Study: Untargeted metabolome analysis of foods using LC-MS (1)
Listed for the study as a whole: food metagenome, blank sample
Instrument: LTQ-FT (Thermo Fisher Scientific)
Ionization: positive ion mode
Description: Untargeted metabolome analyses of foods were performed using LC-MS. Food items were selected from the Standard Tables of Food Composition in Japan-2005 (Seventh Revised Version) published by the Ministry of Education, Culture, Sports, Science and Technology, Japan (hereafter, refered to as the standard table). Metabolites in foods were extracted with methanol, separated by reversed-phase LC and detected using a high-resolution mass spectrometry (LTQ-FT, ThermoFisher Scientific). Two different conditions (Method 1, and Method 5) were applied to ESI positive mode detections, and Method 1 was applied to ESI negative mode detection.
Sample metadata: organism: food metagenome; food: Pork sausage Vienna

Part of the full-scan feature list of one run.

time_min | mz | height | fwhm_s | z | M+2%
9.78 | 762.772 | 1.6e4 | 11 | - | -
9.78 | 924.322 | 1.5e4 | 25 | 2 | -
9.84 | 843.297 | 3.0e4 | 21 | 2 | -
9.90 | 681.245 | 5.6e4 | 25 | 2 | -
9.90 | 227.112 | 3.0e4 | 7 | - | -
9.93 | 600.218 | 6.4e4 | 28 | 2 | -
9.93 | 762.270 | 3.4e4 | 25 | 2 | -
9.95 | 357.139 | 7.3e4 | 15 | 2 | -
9.95 | 519.192 | 6.3e4 | 27 | 2 | -
9.98 | 690.516 | 2.3e4 | 7 | - | -
9.98 | 613.795 | 1.9e4 | 7 | - | -
9.98 | 552.413 | 1.7e4 | 24 | - | -
9.98 | 198.086 | 1.6e4 | 7 | - | -
9.98 | 789.158 | 1.5e4 | 7 | - | -
10.06 | 453.211 | 2.6e4 | 11 | - | -
10.06 | 633.270 | 2.1e4 | 29 | - | -
10.06 | 390.169 | 1.7e4 | 8 | - | -
10.09 | 733.241 | 2.9e4 | 21 | 1 | -
10.09 | 435.209 | 1.9e4 | 11 | - | -
10.16 | 1037.376 | 4.9e4 | 29 | 1 | -
10.16 | 276.113 | 4.7e4 | 34 | 2 | -
10.16 | 438.667 | 3.5e4 | 9 | 2 | -
10.16 | 486.347 | 2.8e4 | 23 | - | -
10.16 | 690.498 | 2.3e4 | 13 | - | -
10.16 | 390.169 | 2.2e4 | 8 | - | -
10.16 | 613.782 | 2.0e4 | 24 | - | -
10.16 | 1165.482 | 1.6e4 | 16 | - | -
10.19 | 467.235 | 5.4e4 | 17 | - | -
10.19 | 198.087 | 3.8e4 | 18 | - | -
10.19 | 940.381 | 3.2e4 | 27 | - | -
10.19 | 697.313 | 1.9e4 | 22 | - | -
10.19 | 241.128 | 1.8e4 | 20 | - | -
10.22 | 714.275 | 8.7e4 | 32 | - | -
10.22 | 357.139 | 7.4e4 | 22 | 2 | -
10.22 | 616.275 | 3.6e4 | 14 | - | -
10.22 | 241.129 | 2.3e4 | 16 | - | -
10.25 | 792.875 | 2.1e4 | 20 | - | -
10.28 | 613.796 | 3.7e4 | 16 | - | -
10.28 | 198.086 | 3.5e4 | 11 | - | -
10.28 | 276.112 | 3.5e4 | 33 | 2 | -
10.28 | 471.218 | 2.2e4 | 22 | - | -
10.28 | 373.218 | 2.2e4 | 15 | - | -
10.28 | 424.943 | 2.1e4 | 22 | - | -
10.28 | 559.882 | 1.9e4 | 26 | - | -
10.28 | 195.087 | 1.8e4 | 26 | - | -
10.28 | 1199.426 | 1.8e4 | 24 | - | -
10.28 | 480.168 | 1.5e4 | 24 | - | -
10.28 | 1263.479 | 1.5e4 | 15 | - | -
10.30 | 1101.429 | 5.0e4 | 27 | 1 | -
10.30 | 778.326 | 3.6e4 | 19 | 1 | -
10.30 | 507.139 | 2.9e4 | 32 | - | -
10.30 | 435.209 | 2.6e4 | 16 | - | -
10.30 | 438.668 | 2.4e4 | 11 | - | -
10.30 | 1067.984 | 1.9e4 | 10 | - | -
10.30 | 661.315 | 1.9e4 | 32 | - | -
10.30 | 551.267 | 1.6e4 | 25 | - | -
10.30 | 941.381 | 1.6e4 | 22 | - | -
10.33 | 939.377 | 9.1e4 | 24 | - | -
10.33 | 198.087 | 5.5e4 | 11 | - | -
10.33 | 959.352 | 1.9e4 | 27 | - | -
10.33 | 422.795 | 1.6e4 | 17 | - | -
10.33 | 732.237 | 1.5e4 | 27 | - | -
10.33 | 156.077 | 1.5e4 | 16 | - | -
10.33 | 1035.458 | 1.5e4 | 17 | 2 | -
10.35 | 1018.484 | 2.0e4 | 22 | 2 | -
10.35 | 922.404 | 1.8e4 | 20 | - | -
10.35 | 873.405 | 1.7e4 | 22 | 2 | -
10.35 | 697.323 | 1.5e4 | 11 | - | -
10.38 | 905.433 | 7.6e4 | 11 | 1 | -
10.38 | 453.212 | 5.4e4 | 23 | - | -
10.38 | 1003.431 | 4.5e4 | 16 | 1 | -
10.38 | 841.379 | 4.2e4 | 18 | - | -
10.38 | 228.116 | 4.0e4 | 34 | - | -
10.38 | 905.934 | 3.5e4 | 6 | 2 | -
10.38 | 733.245 | 2.8e4 | 18 | - | -
10.38 | 241.129 | 2.6e4 | 21 | - | -
10.38 | 715.276 | 2.3e4 | 29 | - | -
10.38 | 424.947 | 1.9e4 | 26 | - | -
10.38 | 444.256 | 1.9e4 | 24 | - | -
10.38 | 1067.483 | 1.8e4 | 21 | - | -
10.41 | 467.236 | 7.5e4 | 8 | 1 | -
10.41 | 1338.460 | 3.3e4 | 10 | 1 | -
10.41 | 954.935 | 1.8e4 | 16 | - | -
10.43 | 249.095 | 8.8e4 | 6 | - | -
10.43 | 701.306 | 3.8e4 | 8 | - | -
10.43 | 792.377 | 3.5e4 | 20 | - | -
10.43 | 789.160 | 2.2e4 | 20 | - | -
10.43 | 564.274 | 2.1e4 | 16 | - | -
10.43 | 690.317 | 2.0e4 | 6 | - | -
10.46 | 508.174 | 5.3e4 | 7 | 2 | -
10.46 | 993.362 | 3.9e4 | 10 | - | -
10.46 | 858.327 | 3.0e4 | 8 | - | -
10.46 | 949.397 | 2.9e4 | 7 | - | -
10.46 | 869.316 | 2.8e4 | 12 | - | -
10.46 | 480.169 | 2.5e4 | 15 | - | -
10.46 | 880.308 | 2.4e4 | 10 | 2 | -
10.46 | 480.811 | 2.2e4 | 19 | - | -
10.46 | 519.334 | 2.1e4 | 20 | - | -
10.46 | 394.594 | 2.1e4 | 24 | - | -
10.46 | 851.299 | 2.0e4 | 7 | - | -
10.46 | 269.799 | 1.9e4 | 7 | - | -
10.46 | 676.594 | 1.9e4 | 12 | - | -
10.46 | 424.936 | 1.5e4 | 10 | - | -
10.49 | 621.228 | 7.9e4 | 10 | 2 | -
10.49 | 632.220 | 7.5e4 | 15 | 2 | -
10.49 | 637.204 | 7.3e4 | 12 | - | -
10.49 | 767.752 | 5.9e4 | 12 | 2 | -
10.49 | 573.201 | 4.9e4 | 21 | - | -
10.49 | 727.253 | 4.8e4 | 12 | 2 | -
10.49 | 637.255 | 4.6e4 | 25 | - | -
10.49 | 599.246 | 4.5e4 | 12 | - | -
10.49 | 891.299 | 4.3e4 | 8 | 2 | -
10.49 | 712.301 | 3.9e4 | 10 | - | -
10.49 | 723.790 | 3.9e4 | 12 | 2 | -
10.49 | 373.219 | 3.8e4 | 13 | - | -
10.49 | 843.273 | 3.5e4 | 16 | - | -
10.49 | 745.772 | 3.2e4 | 15 | 2 | -
10.49 | 1016.344 | 2.6e4 | 8 | - | -
10.49 | 637.702 | 2.5e4 | 10 | - | -
10.49 | 713.247 | 2.0e4 | 36 | - | -
10.49 | 588.254 | 1.9e4 | 13 | - | -
10.49 | 453.202 | 1.7e4 | 15 | - | -
10.51 | 429.115 | 7.8e4 | 12 | - | -
10.51 | 603.210 | 6.8e4 | 13 | 2 | -
10.51 | 734.280 | 5.8e4 | 10 | 2 | -
10.51 | 681.219 | 5.2e4 | 26 | - | -
10.51 | 610.238 | 4.7e4 | 13 | 2 | -
10.51 | 1257.936 | 4.2e4 | 13 | - | -
10.51 | 799.308 | 4.2e4 | 12 | - | -
10.51 | 701.310 | 4.0e4 | 8 | - | -
10.51 | 795.240 | 3.8e4 | 10 | - | -
10.51 | 417.183 | 3.8e4 | 16 | - | -
10.51 | 519.668 | 3.7e4 | 23 | - | -
10.51 | 735.252 | 3.5e4 | 16 | - | -
10.51 | 821.289 | 3.1e4 | 12 | - | -
10.51 | 489.218 | 2.6e4 | 10 | - | -
10.51 | 497.174 | 2.3e4 | 18 | - | -
10.51 | 539.608 | 2.2e4 | 13 | - | -
10.51 | 848.281 | 2.2e4 | 8 | - | -
10.51 | 702.255 | 2.1e4 | 10 | - | -
10.51 | 925.292 | 1.8e4 | 10 | - | -
10.51 | 614.038 | 1.7e4 | 31 | - | -
10.51 | 835.743 | 1.6e4 | 7 | - | -
10.55 | 835.242 | 7.8e4 | 21 | 1 | -
10.55 | 687.254 | 7.4e4 | 18 | 1 | -
10.55 | 767.756 | 6.0e4 | 12 | 2 | -
10.55 | 463.109 | 5.5e4 | 11 | - | -
10.55 | 508.175 | 5.5e4 | 11 | 2 | -
10.55 | 671.198 | 5.2e4 | 15 | - | -
10.55 | 659.237 | 5.1e4 | 16 | - | -
10.55 | 439.165 | 4.8e4 | 20 | - | -
10.55 | 411.148 | 4.5e4 | 26 | - | -
10.55 | 903.230 | 4.2e4 | 16 | - | -
10.55 | 761.248 | 3.7e4 | 21 | 2 | -
10.55 | 711.698 | 3.6e4 | 20 | - | -
10.55 | 581.649 | 2.6e4 | 8 | - | -
10.55 | 276.113 | 2.5e4 | 16 | - | -
10.55 | 424.952 | 2.4e4 | 10 | - | -
10.55 | 468.175 | 2.2e4 | 11 | - | -
10.55 | 724.238 | 2.2e4 | 8 | - | -
10.55 | 773.676 | 1.6e4 | 10 | - | -
10.57 | 575.140 | 5.4e4 | 18 | - | -
10.57 | 547.153 | 4.4e4 | 11 | 2 | -
10.57 | 745.192 | 4.0e4 | 16 | 2 | -
10.57 | 813.178 | 3.7e4 | 21 | 2 | -
10.57 | 739.184 | 3.6e4 | 10 | - | -
10.57 | 479.166 | 3.3e4 | 20 | - | -
10.57 | 497.605 | 3.0e4 | 11 | - | -
10.57 | 705.192 | 3.0e4 | 14 | - | -
10.57 | 779.686 | 2.5e4 | 8 | - | -
10.57 | 869.236 | 2.4e4 | 10 | 2 | -
10.60 | 249.094 | 8.9e4 | 41 | - | -
10.60 | 755.242 | 8.5e4 | 16 | 1 | -
10.60 | 531.097 | 6.6e4 | 21 | 2 | -
10.60 | 1176.408 | 5.2e4 | 15 | 2 | -
10.60 | 823.229 | 4.4e4 | 18 | - | -
10.60 | 621.649 | 4.2e4 | 24 | - | -
10.60 | 649.135 | 3.9e4 | 20 | - | -
10.60 | 559.084 | 3.8e4 | 16 | - | -
10.60 | 519.155 | 3.4e4 | 49 | - | -
10.60 | 801.749 | 3.0e4 | 11 | - | -
10.60 | 671.696 | 1.9e4 | 12 | - | -
10.63 | 553.160 | 7.4e4 | 21 | - | -
10.63 | 655.642 | 4.5e4 | 18 | - | -
10.63 | 713.273 | 4.3e4 | 8 | - | -
10.63 | 751.115 | 3.2e4 | 13 | - | -
10.63 | 637.706 | 2.8e4 | 6 | - | -
10.63 | 539.596 | 2.5e4 | 11 | - | -
10.63 | 511.200 | 2.5e4 | 10 | - | -
10.63 | 463.611 | 2.4e4 | 10 | - | -
10.63 | 457.103 | 2.4e4 | 11 | - | -
10.63 | 763.046 | 2.2e4 | 21 | - | -
10.63 | 394.589 | 2.0e4 | 47 | - | -
10.63 | 904.231 | 1.8e4 | 15 | - | -
10.65 | 599.084 | 9.1e4 | 22 | - | -
10.65 | 643.128 | 7.0e4 | 18 | - | -
10.65 | 294.938 | 6.5e4 | 13 | - | -
10.65 | 507.153 | 6.3e4 | 24 | - | -
10.65 | 711.198 | 6.3e4 | 18 | - | -
10.65 | 825.111 | 5.7e4 | 19 | 2 | -
10.65 | 745.273 | 5.6e4 | 10 | - | -
10.65 | 1004.312 | 5.0e4 | 19 | - | -
10.65 | 513.159 | 4.0e4 | 31 | - | -
10.65 | 773.178 | 3.8e4 | 8 | - | -
10.65 | 1085.339 | 3.6e4 | 18 | - | -
10.65 | 961.084 | 3.6e4 | 16 | - | -
10.65 | 847.174 | 3.5e4 | 18 | - | -
10.65 | 723.627 | 3.4e4 | 18 | - | -
10.65 | 627.070 | 3.1e4 | 16 | - | -
10.65 | 745.694 | 3.1e4 | 11 | - | -
10.65 | 819.103 | 3.0e4 | 18 | - | -
10.65 | 853.097 | 2.9e4 | 15 | - | -
10.65 | 1095.886 | 2.8e4 | 15 | - | -
10.65 | 694.971 | 2.5e4 | 11 | - | -
10.65 | 561.147 | 2.1e4 | 11 | - | -
10.65 | 743.044 | 1.8e4 | 6 | - | -
10.68 | 621.147 | 8.1e4 | 26 | - | -
10.68 | 667.072 | 7.6e4 | 28 | - | -
10.68 | 757.123 | 6.6e4 | 18 | 2 | -
10.68 | 581.147 | 6.4e4 | 11 | - | -
10.68 | 779.103 | 4.7e4 | 18 | - | -
10.68 | 777.038 | 3.4e4 | 18 | - | -
10.68 | 841.167 | 3.4e4 | 16 | - | -
10.68 | 905.529 | 3.3e4 | 20 | - | -
10.68 | 807.172 | 3.3e4 | 11 | - | -
10.68 | 983.149 | 3.0e4 | 13 | - | -
10.68 | 587.138 | 3.0e4 | 36 | - | -
10.68 | 525.090 | 2.8e4 | 13 | - | -
10.68 | 927.593 | 2.7e4 | 16 | - | -
10.68 | 881.669 | 2.6e4 | 10 | - | -
10.68 | 689.630 | 2.1e4 | 16 | - | -
10.68 | 893.596 | 2.1e4 | 8 | - | -
10.70 | 497.103 | 8.2e4 | 29 | - | -
10.70 | 689.134 | 6.9e4 | 16 | 2 | -
10.70 | 735.057 | 6.2e4 | 11 | - | -
10.70 | 769.053 | 6.1e4 | 17 | 2 | -
10.70 | 498.188 | 6.0e4 | 28 | - | -
10.70 | 803.046 | 5.7e4 | 17 | - | -
10.70 | 860.105 | 5.0e4 | 21 | - | -
10.70 | 615.140 | 3.9e4 | 16 | - | -
10.70 | 887.090 | 3.7e4 | 19 | - | -
10.70 | 817.193 | 3.4e4 | 11 | - | -
10.70 | 661.064 | 3.0e4 | 8 | - | -
10.70 | 859.603 | 2.9e4 | 11 | - | -
10.70 | 996.081 | 2.8e4 | 23 | - | -
10.70 | 791.617 | 2.7e4 | 19 | - | -
10.70 | 422.794 | 2.2e4 | 20 | - | -
10.70 | 618.999 | 2.0e4 | 13 | - | -
10.73 | 712.994 | 8.7e4 | 13 | - | -
10.73 | 690.515 | 5.4e4 | 18 | - | -
10.73 | 915.079 | 5.2e4 | 18 | - | -
10.73 | 509.034 | 5.1e4 | 16 | - | -
10.73 | 893.097 | 4.2e4 | 21 | - | -
10.73 | 1041.002 | 4.0e4 | 14 | - | -
10.73 | 797.035 | 4.0e4 | 14 | - | -
10.73 | 394.583 | 3.9e4 | 18 | - | -
10.73 | 573.077 | 3.9e4 | 21 | - | -
10.73 | 847.091 | 3.8e4 | 22 | - | -
10.73 | 1004.815 | 3.5e4 | 17 | - | -
10.73 | 599.586 | 3.5e4 | 24 | - | -
10.73 | 552.415 | 3.3e4 | 16 | - | -
10.73 | 717.122 | 3.0e4 | 14 | - | -
10.73 | 429.617 | 2.7e4 | 18 | - | -
10.73 | 424.935 | 2.7e4 | 14 | - | -
10.73 | 655.121 | 2.7e4 | 16 | - | -
10.73 | 734.974 | 2.2e4 | 12 | - | -
10.73 | 501.117 | 2.1e4 | 23 | - | -
10.76 | 735.059 | 8.9e4 | 13 | - | -
10.76 | 633.078 | 8.9e4 | 15 | 2 | -
10.76 | 565.091 | 7.8e4 | 28 | - | -
10.76 | 711.115 | 6.9e4 | 21 | - | -
10.76 | 1014.357 | 6.3e4 | 15 | 2 | -
10.76 | 686.986 | 6.0e4 | 10 | - | -
10.76 | 544.031 | 6.0e4 | 29 | - | -
10.76 | 689.136 | 5.6e4 | 10 | 2 | -
10.76 | 811.034 | 5.0e4 | 10 | - | -
10.76 | 780.980 | 4.9e4 | 23 | - | -
10.76 | 905.028 | 4.9e4 | 17 | - | -
10.76 | 611.517 | 4.2e4 | 22 | - | -
10.76 | 1380.965 | 3.5e4 | 11 | - | -
10.76 | 879.022 | 3.4e4 | 10 | - | -
10.76 | 698.920 | 3.3e4 | 14 | - | -
10.76 | 881.166 | 3.3e4 | 14 | - | -
10.76 | 423.026 | 3.1e4 | 29 | - | -
10.76 | 822.963 | 3.1e4 | 23 | - | -
10.76 | 1007.510 | 2.8e4 | 10 | - | -
10.76 | 678.980 | 2.2e4 | 10 | - | -
10.79 | 645.008 | 7.6e4 | 18 | 2 | -
10.79 | 837.040 | 7.4e4 | 19 | - | -
10.79 | 724.132 | 7.1e4 | 25 | - | -
10.79 | 898.938 | 5.5e4 | 12 | - | -
10.79 | 871.033 | 5.3e4 | 20 | - | -
10.79 | 613.782 | 4.9e4 | 18 | - | -
10.79 | 923.284 | 4.5e4 | 17 | 2 | -
10.79 | 690.502 | 4.0e4 | 13 | - | -
10.79 | 588.951 | 3.7e4 | 12 | - | -
10.79 | 552.402 | 3.6e4 | 11 | - | -
10.79 | 739.103 | 3.3e4 | 21 | - | -
10.79 | 803.548 | 3.2e4 | 21 | - | -
10.79 | 735.560 | 3.1e4 | 19 | - | -
10.79 | 408.056 | 2.9e4 | 31 | - | -
10.79 | 607.071 | 2.5e4 | 21 | - | -
10.79 | 983.066 | 2.4e4 | 16 | - | -
10.79 | 460.342 | 2.3e4 | 13 | - | -
10.79 | 595.183 | 2.1e4 | 23 | - | -
10.81 | 701.066 | 7.4e4 | 19 | 2 | -
10.81 | 848.971 | 6.4e4 | 20 | - | -
10.81 | 974.814 | 5.8e4 | 22 | - | -
10.81 | 686.990 | 5.8e4 | 12 | - | -
10.81 | 1063.067 | 5.4e4 | 25 | - | -
10.81 | 762.964 | 4.7e4 | 26 | - | -
10.81 | 694.975 | 4.4e4 | 14 | - | -
10.81 | 939.021 | 4.0e4 | 17 | 2 | -
10.81 | 928.094 | 3.7e4 | 28 | - | -
10.81 | 675.057 | 3.5e4 | 14 | - | -
10.81 | 1154.914 | 3.2e4 | 17 | - | -
10.81 | 599.001 | 3.0e4 | 23 | - | -
10.81 | 966.305 | 2.6e4 | 10 | - | -
10.81 | 563.244 | 2.4e4 | 14 | - | -
10.81 | 666.988 | 1.7e4 | 15 | - | -
10.84 | 626.989 | 6.4e4 | 22 | - | -
10.84 | 1086.928 | 6.1e4 | 20 | - | -
10.84 | 656.939 | 5.6e4 | 19 | - | -
10.84 | 559.001 | 5.5e4 | 20 | - | -
10.84 | 830.950 | 4.8e4 | 16 | - | -
10.84 | 1007.008 | 4.8e4 | 19 | - | -
10.84 | 585.008 | 4.8e4 | 22 | - | -
10.84 | 973.015 | 4.6e4 | 20 | - | -
10.84 | 788.970 | 4.5e4 | 17 | - | -
10.84 | 551.014 | 4.2e4 | 8 | - | -
10.84 | 630.932 | 4.1e4 | 17 | - | -
10.84 | 754.976 | 3.4e4 | 19 | - | -
10.84 | 565.592 | 3.3e4 | 21 | - | -
10.84 | 984.947 | 3.1e4 | 17 | - | -
10.84 | 800.897 | 2.9e4 | 16 | - | -
10.84 | 671.116 | 2.6e4 | 29 | - | -
10.84 | 609.530 | 2.5e4 | 49 | - | -
10.84 | 723.104 | 2.2e4 | 21 | - | -
10.87 | 509.034 | 8.0e4 | 14 | - | -
10.87 | 588.952 | 7.4e4 | 7 | - | -
10.87 | 792.120 | 6.6e4 | 17 | - | -
10.87 | 712.997 | 5.8e4 | 14 | 2 | -
10.87 | 916.959 | 5.7e4 | 14 | - | -
10.87 | 720.983 | 5.1e4 | 19 | - | -
10.87 | 732.914 | 5.0e4 | 14 | - | -
10.87 | 520.964 | 4.7e4 | 19 | - | -
10.87 | 554.958 | 4.6e4 | 26 | - | -
10.87 | 1042.802 | 4.5e4 | 21 | - | -
10.87 | 667.573 | 4.0e4 | 19 | - | -
10.87 | 718.838 | 4.0e4 | 20 | - | -
10.87 | 650.849 | 3.9e4 | 20 | - | -
10.87 | 1021.251 | 3.5e4 | 8 | - | -
10.87 | 577.523 | 3.1e4 | 14 | - | -
10.87 | 845.028 | 3.0e4 | 19 | - | -
10.87 | 747.985 | 2.9e4 | 23 | - | -
10.87 | 995.581 | 2.7e4 | 14 | - | -
10.89 | 622.945 | 5.2e4 | 25 | - | -
10.89 | 852.304 | 4.8e4 | 17 | 2 | -
10.89 | 780.985 | 4.7e4 | 12 | - | -
10.89 | 514.875 | 4.3e4 | 23 | - | -
10.89 | 690.933 | 4.2e4 | 25 | - | -
10.89 | 856.959 | 4.1e4 | 17 | - | -
10.89 | 724.927 | 3.9e4 | 22 | - | -
10.89 | 786.827 | 3.7e4 | 10 | - | -
10.89 | 476.043 | 3.5e4 | 25 | - | -
10.89 | 854.811 | 3.4e4 | 21 | - | -
10.89 | 990.787 | 2.1e4 | 12 | - | -
10.92 | 487.143 | 4.6e4 | 9 | - | -
10.92 | 552.421 | 4.2e4 | 17 | - | -
10.92 | 491.014 | 4.1e4 | 26 | - | -
10.92 | 891.148 | 4.0e4 | 9 | - | -
10.92 | 559.448 | 3.8e4 | 49 | - | -
10.92 | 933.330 | 3.6e4 | 17 | 2 | -
10.92 | 310.913 | 3.5e4 | 23 | - | -
10.92 | 987.762 | 3.1e4 | 9 | - | -
10.94 | 838.839 | 9.0e4 | 20 | - | -
10.94 | 982.997 | 7.6e4 | 9 | - | -
10.94 | 664.925 | 4.8e4 | 22 | - | -
10.94 | 613.813 | 4.8e4 | 17 | - | -
10.94 | 690.539 | 4.7e4 | 23 | - | -
10.94 | 619.001 | 4.6e4 | 17 | - | -
10.94 | 627.036 | 4.3e4 | 6 | - | -
10.94 | 1006.858 | 3.5e4 | 12 | - | -
10.94 | 446.888 | 3.3e4 | 17 | - | -
10.94 | 644.938 | 3.0e4 | 9 | - | -
10.94 | 953.263 | 2.6e4 | 12 | - | -
10.96 | 440.976 | 9.0e4 | 10 | - | -
10.96 | 689.065 | 8.4e4 | 7 | - | -
10.96 | 613.800 | 7.2e4 | 22 | - | -
10.96 | 661.030 | 6.8e4 | 7 | - | -
10.96 | 509.126 | 6.8e4 | 10 | - | -
10.96 | 1050.985 | 5.9e4 | 9 | - | -
10.96 | 801.178 | 5.7e4 | 10 | - | -
10.96 | 638.966 | 5.5e4 | 9 | - | -
10.96 | 531.097 | 5.0e4 | 10 | - | -
10.96 | 789.160 | 4.6e4 | 31 | - | -
10.96 | 1381.004 | 4.5e4 | 29 | - | -
10.96 | 593.042 | 4.3e4 | 7 | - | -
10.96 | 779.196 | 4.2e4 | 9 | - | -
10.96 | 729.017 | 4.1e4 | 9 | - | -
